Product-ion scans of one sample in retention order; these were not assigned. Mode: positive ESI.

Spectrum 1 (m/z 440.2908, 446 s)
strong (>30%): 299.2672
medium (5-30%): 57.0719 62.0620 85.1037 95.0884 81.0722 71.0877 109.1043 69.0722 405.8210 258.2681 244.9442
weak (<5%): 85.0310 91.0756 50.0676 55.0562 50.0729

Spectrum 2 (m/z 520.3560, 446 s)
strong (>30%): 104.1102 184.0789 86.0990 520.3556
medium (5-30%): 125.0037 60.0828 502.3444 71.0751
weak (<5%): 67.0564 98.9873 81.0723 95.0885 55.0562 69.0721 93.0728

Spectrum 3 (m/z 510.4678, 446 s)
strong (>30%): 189.1329 149.1006
medium (5-30%): 411.3722 165.0962 175.1174 203.1486 429.3839 95.0881 479.5353 151.0798 341.6721
weak (<5%): 58.0224

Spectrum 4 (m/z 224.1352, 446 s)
strong (>30%): 224.1349 93.0727 113.9672 165.0598 159.9741
medium (5-30%): 141.9629 121.0686 79.0567 97.9717 56.9442 91.0570 58.0671 131.9785 72.9394 60.0828 155.9794 119.0531 200.9787
weak (<5%): 95.0519 105.0478 90.9504 156.9873

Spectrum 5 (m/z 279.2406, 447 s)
strong (>30%): 219.0635 149.0278 81.0724 95.0884 201.0527 67.0563 279.2412
medium (5-30%): 109.1045 137.1366 173.0564 123.1204 93.0726 55.0561 69.0721 83.0882 92.0520 107.0888 79.0567 108.0476 91.0566 121.0322 209.1608

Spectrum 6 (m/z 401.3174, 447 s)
strong (>30%): 149.1007 121.0685
medium (5-30%): 189.1333 81.0722 161.1011 175.1173 401.3137 109.1044 93.0725 95.0883 69.0722
weak (<5%): 121.1047 123.1208 147.0847 135.0845 55.0561 79.0569 255.9932 105.0734 83.0878 57.0719 133.1047

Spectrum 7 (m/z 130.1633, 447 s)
strong (>30%): 130.1631 87.0067 88.1147
medium (5-30%): 78.0011 113.9672 74.0987 57.0718 96.0123
weak (<5%): 74.0258 84.0833 86.0090 112.9708 86.0990 70.0673

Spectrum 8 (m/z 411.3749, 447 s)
strong (>30%): 189.1332 149.1006
medium (5-30%): 411.3753 175.1166 174.1093 203.1489 83.0879 55.0562
weak (<5%): 188.1254 57.0716 95.0888 77.0693

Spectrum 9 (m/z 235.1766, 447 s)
strong (>30%): 86.0990 235.1772
medium (5-30%): 57.0719 179.1123
weak (<5%): 58.0672 123.0476 115.8807 162.8973

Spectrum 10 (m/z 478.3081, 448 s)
strong (>30%): 165.0962 337.2829
medium (5-30%): 442.3556 460.3670 81.0724 164.0882 62.0622 95.0884 67.0564 109.1044 136.0924 137.1009 205.1288 424.3441 69.0720 149.1016 182.1761 105.0727 166.0992 97.0497 55.0561

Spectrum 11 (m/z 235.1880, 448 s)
strong (>30%): 86.0990
medium (5-30%): 57.0719 179.1121
weak (<5%): 58.0671

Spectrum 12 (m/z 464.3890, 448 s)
strong (>30%): 149.1008 189.1333
medium (5-30%): 401.3162 151.0795 121.1049 150.1044 344.1042 221.7601 81.0722 55.0560 90.0454 93.0729

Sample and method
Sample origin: Mus musculus
Mass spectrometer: Q Exactive
Dataset: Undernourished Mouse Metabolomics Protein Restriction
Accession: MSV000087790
